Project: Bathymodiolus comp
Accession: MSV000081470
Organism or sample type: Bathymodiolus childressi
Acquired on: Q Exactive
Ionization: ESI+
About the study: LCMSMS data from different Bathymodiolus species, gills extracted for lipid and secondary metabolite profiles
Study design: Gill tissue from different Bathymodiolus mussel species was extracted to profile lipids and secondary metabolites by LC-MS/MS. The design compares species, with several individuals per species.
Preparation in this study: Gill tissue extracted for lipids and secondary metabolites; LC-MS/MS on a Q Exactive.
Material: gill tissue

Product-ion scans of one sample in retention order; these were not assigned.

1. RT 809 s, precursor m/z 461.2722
moz = [67.0952, 81.9737, 89.0596, 340.7975, 341.7973, 352.7975, 359.0266, 366.7743, 371.2415, 381.1955, 389.2478, 461.2703];
intensity = [13, 16, 16, 78, 19, 30, 85, 31, 20, 107, 30, 999];

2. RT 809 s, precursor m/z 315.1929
moz = [57.0706, 81.0704, 86.0970, 90.9770, 172.9426, 174.9395, 176.8680, 238.8679, 254.2120, 254.2480, 256.8788, 257.8799, 264.8464, 269.0287, 269.1351, 269.2670, 282.8578, 283.8600, 300.8685, 301.0007, 301.8697, 302.8665];
intensity = [19, 19, 28, 17, 50, 43, 71, 147, 396, 298, 999, 147, 16, 14, 14, 139, 263, 47, 904, 65, 177, 78];

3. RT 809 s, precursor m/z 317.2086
moz = [135.1175, 174.9395, 176.9384, 178.8661, 218.1902, 226.8421, 238.2164, 240.8661, 244.8532, 255.2152, 255.2514, 256.2270, 257.2313, 258.8770, 259.8783, 284.8561, 285.8577, 288.8429, 299.1990, 302.8669, 303.8668, 317.2101];
intensity = [41, 36, 35, 91, 36, 63, 59, 126, 37, 43, 49, 670, 46, 999, 97, 245, 37, 453, 40, 840, 86, 646];

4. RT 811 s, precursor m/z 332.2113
moz = [91.0547, 98.9846, 100.9889, 176.9888, 210.0566, 225.9866, 228.0667, 240.2690, 242.8641, 259.8778, 260.8748, 268.2629, 269.2667, 270.2698, 271.2727, 285.8569, 286.8539, 302.8675, 303.8675, 304.8643, 322.8392, 332.2125];
intensity = [65, 477, 24, 44, 24, 26, 19, 72, 19, 62, 186, 116, 301, 999, 93, 24, 56, 27, 76, 211, 39, 792];

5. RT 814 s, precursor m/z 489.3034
moz = [184.0745, 264.0395, 313.9008, 362.7840, 429.2830, 489.3021];
intensity = [16, 51, 15, 58, 17, 999];

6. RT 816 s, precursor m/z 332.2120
moz = [58.0658, 91.0547, 98.9846, 176.9894, 210.0563, 225.9865, 228.0675, 240.2682, 242.8637, 258.8769, 259.8780, 260.8752, 268.2635, 269.2668, 270.2700, 271.2730, 285.8568, 286.8535, 303.8672, 304.8648, 322.8383, 332.2126];
intensity = [23, 69, 446, 34, 26, 29, 24, 66, 26, 23, 73, 204, 126, 287, 999, 89, 22, 63, 80, 226, 22, 800];

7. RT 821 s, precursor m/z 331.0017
moz = [98.9846, 176.9894, 240.8659, 258.8773, 268.2633, 269.2667, 270.2699, 284.8557, 302.8668];
intensity = [269, 23, 10, 42, 140, 999, 107, 15, 53];

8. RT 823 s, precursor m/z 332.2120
moz = [58.0659, 91.0547, 98.9846, 176.9893, 210.0565, 225.9865, 228.0674, 240.2690, 242.8642, 259.8777, 260.8749, 268.2636, 269.2668, 270.2699, 271.2728, 285.8570, 286.8543, 302.8662, 303.8678, 304.8650, 322.8392, 332.2126];
intensity = [25, 70, 444, 42, 37, 29, 21, 76, 26, 82, 205, 135, 284, 999, 106, 25, 69, 22, 72, 234, 31, 776];

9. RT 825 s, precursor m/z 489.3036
moz = [184.0732, 215.7527, 264.0400, 333.3670, 362.7823, 489.3001];
intensity = [27, 17, 28, 18, 31, 999];

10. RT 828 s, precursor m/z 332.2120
moz = [58.0658, 91.0547, 98.9846, 100.9886, 176.9887, 210.0558, 225.9868, 228.0662, 240.2686, 258.8769, 259.8780, 260.8749, 268.2635, 269.2668, 270.2699, 271.2722, 285.8568, 286.8531, 303.8677, 304.8647, 322.8380, 332.2125];
intensity = [21, 66, 441, 24, 34, 29, 23, 21, 67, 23, 62, 195, 108, 269, 999, 95, 21, 68, 84, 231, 29, 764];

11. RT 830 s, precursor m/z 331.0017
moz = [98.9846, 176.9892, 258.8772, 268.2635, 269.2667, 270.2699, 284.8562, 302.8671];
intensity = [270, 25, 49, 145, 999, 109, 13, 55];

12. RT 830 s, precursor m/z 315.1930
moz = [81.0705, 86.0969, 90.9773, 95.0861, 172.9423, 174.9399, 176.8678, 238.8680, 254.2120, 254.2483, 255.2161, 256.8788, 257.8805, 258.8790, 268.2639, 269.2666, 282.8579, 283.8593, 300.8685, 301.0013, 301.8698, 302.8661];
intensity = [28, 38, 30, 52, 51, 32, 74, 164, 382, 285, 17, 999, 165, 33, 33, 124, 270, 48, 950, 62, 143, 68];

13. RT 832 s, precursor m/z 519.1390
moz = [73.0474, 85.9269, 91.0579, 141.1410, 149.0449, 167.0553, 168.0553, 184.0736, 185.0770, 185.9760, 186.0783, 210.2595, 239.0948, 275.1931, 281.0514, 299.0618, 300.0630, 344.9766, 359.0285, 415.0344, 425.4590];
intensity = [46, 24, 248, 32, 170, 494, 31, 225, 118, 33, 62, 32, 116, 30, 137, 999, 42, 280, 45, 49, 34];

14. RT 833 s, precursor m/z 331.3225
moz = [98.9847, 100.9888, 116.9951, 174.9924, 176.9892, 240.8664, 258.8772, 259.8781, 268.2635, 269.2668, 270.2699, 284.8563, 302.8671, 303.8663];
intensity = [518, 11, 12, 24, 47, 16, 111, 13, 152, 999, 242, 33, 117, 13];

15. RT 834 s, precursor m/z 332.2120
moz = [58.0658, 66.8851, 91.0544, 98.9846, 100.9887, 176.9892, 210.0561, 225.9868, 240.2689, 242.8626, 259.8781, 260.8747, 268.2635, 269.2668, 270.2698, 271.2726, 285.8563, 286.8535, 303.8669, 304.8645, 322.8383, 332.2126];
intensity = [24, 35, 62, 471, 21, 46, 28, 31, 65, 34, 63, 197, 113, 306, 999, 100, 21, 71, 69, 226, 30, 796];

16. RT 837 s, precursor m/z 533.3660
moz = [323.0198, 445.1710, 487.3243, 533.3618];
intensity = [22, 30, 27, 999];

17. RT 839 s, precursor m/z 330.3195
moz = [85.0892, 98.9846, 176.9895, 258.8775, 268.2635, 269.2668, 270.2699, 302.8669, 330.3184];
intensity = [11, 149, 10, 31, 999, 689, 29, 31, 27];

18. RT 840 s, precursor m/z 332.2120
moz = [67.0370, 91.0547, 98.9846, 176.9889, 190.9534, 210.0565, 225.9869, 228.0669, 240.2686, 242.8647, 258.8766, 259.8783, 260.8751, 268.2632, 269.2670, 270.2700, 271.2724, 286.8541, 303.8671, 304.8647, 322.8382, 332.2128];
intensity = [35, 64, 468, 44, 25, 27, 28, 23, 57, 23, 24, 80, 223, 108, 289, 999, 93, 63, 84, 257, 30, 797];

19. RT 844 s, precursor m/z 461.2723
moz = [89.0600, 91.0578, 96.0203, 167.0545, 173.0920, 307.1348, 340.7948, 352.7952, 359.0265, 366.7772, 381.1962, 387.1004, 389.2499, 443.1254, 461.2704];
intensity = [21, 19, 14, 19, 18, 72, 16, 22, 95, 59, 82, 66, 62, 115, 999];

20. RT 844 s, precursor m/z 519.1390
moz = [67.0547, 73.0475, 90.9102, 91.0580, 149.0450, 167.0554, 184.0734, 185.0765, 190.8540, 223.0632, 239.0943, 281.0515, 299.0619, 300.0619, 318.3254, 344.9761, 359.0281, 415.0347];
intensity = [33, 49, 32, 361, 154, 558, 172, 50, 30, 44, 65, 123, 999, 130, 35, 196, 123, 64];

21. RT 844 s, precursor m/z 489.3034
moz = [52.0541, 179.7977, 184.0736, 264.0400, 293.3142, 362.7828, 407.1189, 438.3998, 446.1696, 489.3034];
intensity = [13, 13, 22, 29, 14, 71, 16, 15, 59, 999];

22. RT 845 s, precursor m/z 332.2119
moz = [67.0367, 91.0547, 98.9846, 176.9896, 210.0557, 225.9865, 228.0669, 240.2686, 242.8638, 258.8775, 259.8787, 260.8750, 268.2633, 269.2668, 270.2699, 271.2727, 285.8578, 286.8543, 303.8676, 304.8646, 322.8394, 332.2125];
intensity = [26, 57, 436, 38, 32, 24, 23, 70, 26, 23, 73, 203, 112, 291, 999, 111, 23, 67, 86, 251, 29, 868];

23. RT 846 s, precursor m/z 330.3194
moz = [98.9846, 176.9894, 258.8769, 268.2634, 269.2667, 270.2691, 284.8555, 302.8669, 330.3185];
intensity = [196, 15, 25, 999, 812, 27, 11, 33, 25];

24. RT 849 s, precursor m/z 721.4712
moz = [281.1543, 333.2183, 366.8192, 721.4713];
intensity = [20, 21, 20, 999];

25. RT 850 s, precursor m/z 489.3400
moz = [104.1076, 264.0395, 336.8046, 362.7812, 401.0585, 410.6907, 445.1621, 446.1678, 489.3438];
intensity = [37, 24, 36, 39, 26, 30, 29, 42, 999];

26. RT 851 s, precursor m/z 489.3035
moz = [61.0218, 64.9725, 78.8881, 104.1075, 147.9516, 184.0734, 264.0403, 336.8031, 362.7821, 405.4864, 446.1703, 489.3029];
intensity = [12, 12, 10, 16, 13, 21, 19, 22, 60, 15, 24, 999];

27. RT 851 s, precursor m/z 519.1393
moz = [59.0501, 69.0706, 91.0579, 149.0456, 167.0556, 184.0736, 225.0427, 233.9656, 239.0965, 281.0525, 287.1475, 299.0616, 300.0622, 344.9761, 359.0289, 467.7556];
intensity = [24, 24, 287, 117, 401, 167, 42, 25, 111, 134, 32, 999, 127, 241, 124, 31];

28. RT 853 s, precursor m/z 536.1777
moz = [95.0861, 104.1074, 144.0187, 167.0556, 173.1323, 183.1177, 218.9401, 221.9498, 239.1800, 257.1894, 258.0954, 299.0613, 306.1285, 307.1363, 321.1192, 339.1293, 344.9774, 359.0273, 411.1976, 415.0402, 432.2370, 475.1252];
intensity = [46, 54, 45, 240, 166, 55, 48, 82, 57, 370, 86, 631, 47, 143, 999, 48, 70, 50, 52, 72, 53, 276];

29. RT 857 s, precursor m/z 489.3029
moz = [60.0520, 184.0728, 336.8016, 362.7831, 368.8443, 446.1722, 489.3026];
intensity = [13, 23, 15, 32, 16, 33, 999];

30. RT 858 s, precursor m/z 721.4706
moz = [328.1968, 341.3528, 436.2614, 721.4700];
intensity = [21, 25, 24, 999];

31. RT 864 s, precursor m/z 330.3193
moz = [98.9846, 174.9923, 176.9888, 258.8775, 268.2635, 269.2668, 270.2701, 284.8564, 302.8672, 330.3170];
intensity = [200, 10, 16, 33, 999, 798, 38, 12, 40, 24];

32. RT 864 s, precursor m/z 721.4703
moz = [101.9043, 101.9663, 104.1011, 104.1072, 107.9003, 276.9782, 312.3379, 447.3067, 549.4905, 721.4708];
intensity = [22, 23, 22, 150, 20, 21, 21, 25, 28, 999];

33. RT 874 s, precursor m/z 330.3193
moz = [98.9846, 176.9894, 258.8775, 268.2635, 269.2668, 270.2698, 302.8670, 330.3171];
intensity = [155, 11, 28, 999, 635, 27, 35, 21];

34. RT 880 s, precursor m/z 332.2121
moz = [67.0549, 81.0704, 91.0547, 93.0703, 95.0860, 98.9847, 133.1013, 176.9889, 210.0558, 240.2694, 242.8647, 259.8781, 260.8749, 268.2636, 269.2671, 270.2701, 271.2732, 286.8547, 303.8678, 304.8651, 322.8393, 332.2127];
intensity = [48, 45, 71, 28, 40, 531, 29, 42, 37, 45, 28, 70, 239, 128, 252, 999, 101, 72, 87, 281, 31, 882];

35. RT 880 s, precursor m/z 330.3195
moz = [98.9847, 174.9921, 176.9894, 258.8773, 268.2637, 269.2670, 270.2698, 302.8672, 330.3169];
intensity = [161, 10, 12, 35, 999, 786, 31, 45, 29];

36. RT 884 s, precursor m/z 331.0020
moz = [98.9846, 174.9927, 176.9893, 258.8771, 268.2636, 269.2669, 270.2700, 284.8560, 302.8671];
intensity = [300, 12, 23, 53, 150, 999, 103, 18, 67];

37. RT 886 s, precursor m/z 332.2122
moz = [67.0549, 81.0704, 91.0547, 95.0861, 98.9847, 176.9896, 210.0568, 225.9864, 240.2693, 242.8647, 258.8775, 259.8787, 260.8749, 268.2638, 269.2672, 270.2702, 271.2729, 286.8544, 303.8673, 304.8650, 322.8391, 332.2127];
intensity = [34, 40, 70, 32, 532, 55, 29, 29, 48, 37, 33, 84, 264, 126, 307, 999, 106, 74, 109, 315, 30, 962];

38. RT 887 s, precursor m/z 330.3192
moz = [98.9847, 174.9928, 176.9895, 258.8775, 268.2638, 269.2671, 270.2704, 284.8568, 302.8672, 330.3172];
intensity = [190, 12, 14, 37, 999, 817, 34, 11, 46, 28];

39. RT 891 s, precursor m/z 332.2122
moz = [81.0704, 91.0546, 98.9847, 176.9890, 190.9538, 210.0561, 240.2691, 242.8649, 258.8776, 259.8781, 260.8750, 268.2635, 269.2671, 270.2702, 271.2737, 285.8563, 286.8538, 302.8676, 303.8671, 304.8647, 322.8382, 332.2126];
intensity = [23, 61, 479, 52, 27, 38, 47, 27, 34, 78, 227, 106, 297, 999, 102, 23, 79, 24, 96, 275, 35, 909];

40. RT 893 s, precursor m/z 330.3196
moz = [85.0892, 98.9847, 176.9892, 258.8777, 268.2637, 269.2670, 270.2702, 302.8675, 330.3163];
intensity = [10, 157, 10, 26, 999, 659, 33, 33, 22];

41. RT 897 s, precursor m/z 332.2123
moz = [67.0549, 67.0771, 91.0547, 98.9847, 172.9430, 176.9894, 210.0559, 225.9869, 240.2691, 242.8645, 258.8766, 259.8781, 260.8747, 268.2639, 269.2670, 270.2701, 271.2729, 286.8540, 303.8677, 304.8647, 322.8389, 332.2128];
intensity = [29, 31, 65, 583, 27, 58, 37, 28, 46, 28, 38, 80, 232, 114, 287, 999, 79, 78, 88, 286, 35, 907];

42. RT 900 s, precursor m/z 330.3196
moz = [85.0892, 98.9847, 176.9894, 258.8776, 268.2637, 269.2670, 270.2697, 284.8557, 301.8698, 302.8672, 330.3160];
intensity = [12, 194, 15, 37, 999, 768, 32, 11, 12, 43, 23];

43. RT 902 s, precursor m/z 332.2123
moz = [67.0392, 81.0705, 91.0547, 98.9847, 100.9887, 172.9429, 176.9891, 190.9534, 210.0567, 240.2688, 242.8640, 258.8769, 259.8777, 260.8752, 268.2639, 269.2670, 270.2701, 271.2732, 286.8549, 303.8675, 304.8649, 332.2127];
intensity = [34, 32, 74, 596, 32, 50, 50, 72, 32, 66, 38, 38, 90, 282, 115, 280, 997, 109, 85, 96, 318, 999];

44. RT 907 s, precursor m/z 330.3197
moz = [98.9847, 176.9900, 258.8773, 268.2637, 269.2670, 270.2701, 302.8671, 330.3169];
intensity = [159, 13, 31, 999, 631, 25, 37, 22];

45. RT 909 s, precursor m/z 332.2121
moz = [57.0705, 91.0546, 95.0860, 98.9847, 176.9892, 190.9537, 210.0562, 240.2694, 242.8641, 258.8778, 259.8780, 260.8750, 268.2635, 269.2669, 270.2700, 271.2733, 285.8575, 286.8545, 303.8676, 304.8647, 322.8383, 332.2128];
intensity = [30, 56, 30, 505, 52, 56, 33, 41, 44, 31, 101, 286, 132, 307, 993, 101, 31, 89, 98, 332, 31, 999];

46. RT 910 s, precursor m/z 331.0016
moz = [98.9846, 174.9924, 176.9895, 240.8668, 258.8774, 268.2635, 269.2668, 270.2700, 284.8552, 302.8669];
intensity = [312, 14, 21, 10, 59, 145, 999, 109, 18, 74];

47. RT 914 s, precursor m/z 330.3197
moz = [98.9847, 176.9891, 258.8775, 268.2636, 269.2669, 270.2703, 284.8553, 302.8671, 330.3166];
intensity = [150, 11, 29, 999, 652, 27, 11, 42, 23];

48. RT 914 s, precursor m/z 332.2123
moz = [91.0546, 95.0860, 98.9846, 176.9888, 190.9536, 210.0567, 225.9868, 240.2682, 242.8639, 258.8777, 259.8783, 260.8751, 268.2636, 269.2670, 270.2700, 271.2729, 285.8567, 286.8549, 303.8679, 304.8648, 322.8385, 332.2126];
intensity = [53, 30, 607, 66, 28, 27, 29, 50, 39, 30, 95, 263, 124, 286, 997, 106, 38, 83, 109, 302, 48, 999];

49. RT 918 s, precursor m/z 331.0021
moz = [98.9847, 174.9926, 176.9894, 258.8773, 268.2638, 269.2670, 270.2701, 284.8561, 302.8673];
intensity = [322, 15, 25, 51, 152, 999, 105, 13, 68];

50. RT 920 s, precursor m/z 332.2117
moz = [67.0549, 91.0548, 98.9847, 100.9888, 176.9895, 210.0565, 225.9871, 240.2686, 242.8645, 258.8777, 259.8782, 260.8750, 268.2639, 269.2671, 270.2701, 271.2728, 285.8575, 286.8540, 303.8677, 304.8649, 322.8384, 332.2128];
intensity = [20, 59, 494, 24, 40, 32, 33, 39, 40, 30, 83, 250, 111, 284, 930, 102, 29, 90, 109, 312, 31, 999];

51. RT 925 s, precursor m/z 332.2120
moz = [58.0660, 66.9502, 81.0707, 91.0548, 98.9851, 100.9892, 176.9898, 240.2693, 242.8658, 259.8789, 260.8758, 268.2645, 269.2681, 270.2711, 271.2739, 285.8587, 286.8557, 302.8694, 303.8690, 304.8659, 322.8405, 332.2139];
intensity = [25, 52, 34, 50, 584, 29, 50, 41, 25, 64, 195, 124, 296, 999, 93, 25, 69, 26, 76, 264, 28, 967];

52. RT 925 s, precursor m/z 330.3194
moz = [85.0894, 98.9850, 174.9925, 176.9899, 258.8784, 268.2646, 269.2678, 270.2709, 284.8573, 302.8682, 330.3162];
intensity = [13, 209, 12, 18, 36, 999, 780, 32, 12, 47, 27];

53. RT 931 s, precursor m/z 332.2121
moz = [67.0430, 91.0547, 93.0703, 98.9847, 176.9892, 210.0562, 225.9866, 240.2694, 242.8651, 258.8761, 259.8775, 260.8751, 268.2635, 269.2669, 270.2700, 271.2727, 285.8576, 286.8543, 303.8680, 304.8650, 322.8392, 332.2126];
intensity = [40, 59, 24, 515, 42, 37, 29, 42, 33, 37, 88, 261, 122, 259, 978, 93, 27, 77, 115, 305, 33, 999];

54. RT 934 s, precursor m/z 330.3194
moz = [98.9846, 176.9893, 258.8774, 268.2635, 269.2668, 270.2704, 302.8671, 330.3154];
intensity = [162, 14, 32, 999, 656, 21, 43, 20];

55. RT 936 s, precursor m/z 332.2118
moz = [67.0550, 91.0546, 98.9846, 100.9888, 176.9888, 210.0555, 225.9861, 228.0672, 240.2691, 242.8647, 258.8773, 259.8777, 260.8749, 268.2638, 269.2668, 270.2700, 271.2723, 286.8540, 303.8670, 304.8645, 322.8375, 332.2125];
intensity = [25, 51, 570, 25, 57, 35, 30, 26, 42, 33, 36, 74, 270, 131, 283, 960, 103, 95, 113, 315, 27, 999];

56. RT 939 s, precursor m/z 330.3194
moz = [85.0892, 98.9846, 176.9896, 258.8774, 268.2636, 269.2668, 270.2699, 284.8553, 302.8672, 330.3163];
intensity = [10, 171, 11, 32, 999, 622, 27, 11, 38, 23];

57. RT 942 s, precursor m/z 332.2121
moz = [57.0706, 91.0549, 98.9846, 100.9889, 176.9895, 210.0567, 225.9870, 228.0676, 240.2685, 242.8642, 258.8777, 259.8778, 260.8748, 268.2639, 269.2669, 270.2700, 271.2730, 286.8542, 303.8683, 304.8649, 322.8394, 332.2126];
intensity = [23, 52, 542, 30, 48, 24, 27, 25, 42, 32, 32, 80, 222, 123, 259, 999, 95, 76, 96, 259, 28, 924];

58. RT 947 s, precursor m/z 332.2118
moz = [91.0545, 93.0703, 95.0859, 98.9846, 176.9892, 190.9532, 210.0569, 225.9868, 240.2689, 242.8642, 258.8771, 259.8775, 260.8748, 268.2637, 269.2668, 270.2700, 271.2727, 286.8546, 303.8679, 304.8646, 322.8392, 332.2125];
intensity = [50, 25, 29, 543, 52, 34, 37, 25, 38, 35, 34, 79, 264, 120, 290, 962, 93, 68, 100, 314, 34, 999];

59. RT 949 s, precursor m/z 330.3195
moz = [85.0890, 98.9846, 174.9922, 176.9893, 258.8771, 268.2634, 269.2666, 270.2699, 284.8557, 302.8671, 330.3159];
intensity = [12, 192, 12, 20, 45, 999, 799, 37, 11, 49, 29];

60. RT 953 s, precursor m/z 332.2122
moz = [66.9901, 91.0548, 98.9846, 176.9892, 210.0560, 225.9872, 240.2684, 242.8638, 258.8772, 259.8780, 260.8750, 268.2636, 269.2669, 270.2700, 271.2724, 285.8578, 286.8542, 302.8672, 303.8682, 304.8648, 322.8394, 332.2127];
intensity = [31, 41, 541, 50, 27, 31, 35, 43, 30, 77, 260, 108, 288, 962, 92, 31, 93, 24, 100, 284, 33, 999];

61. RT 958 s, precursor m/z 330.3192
moz = [85.0892, 98.9846, 176.9889, 258.8775, 268.2635, 269.2668, 270.2700, 302.8669, 330.3216];
intensity = [11, 169, 12, 29, 999, 649, 28, 38, 21];

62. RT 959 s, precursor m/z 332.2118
moz = [67.0549, 91.0545, 98.9846, 172.9431, 176.9890, 190.9535, 210.0559, 240.2690, 242.8645, 258.8772, 259.8777, 260.8749, 268.2632, 269.2669, 270.2700, 271.2728, 286.8544, 302.8679, 303.8680, 304.8646, 322.8383, 332.2126];
intensity = [24, 39, 546, 23, 53, 23, 27, 36, 27, 30, 67, 236, 109, 275, 999, 79, 77, 28, 96, 286, 32, 956];

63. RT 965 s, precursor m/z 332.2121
moz = [79.0547, 91.0548, 98.9847, 176.9891, 210.0562, 225.9872, 240.2680, 242.8641, 258.8778, 259.8784, 260.8750, 268.2639, 269.2668, 270.2700, 271.2729, 285.8577, 286.8541, 302.8665, 303.8676, 304.8647, 322.8389, 332.2127];
intensity = [22, 38, 499, 45, 34, 26, 42, 44, 37, 91, 286, 120, 290, 999, 92, 33, 66, 27, 104, 341, 39, 994];
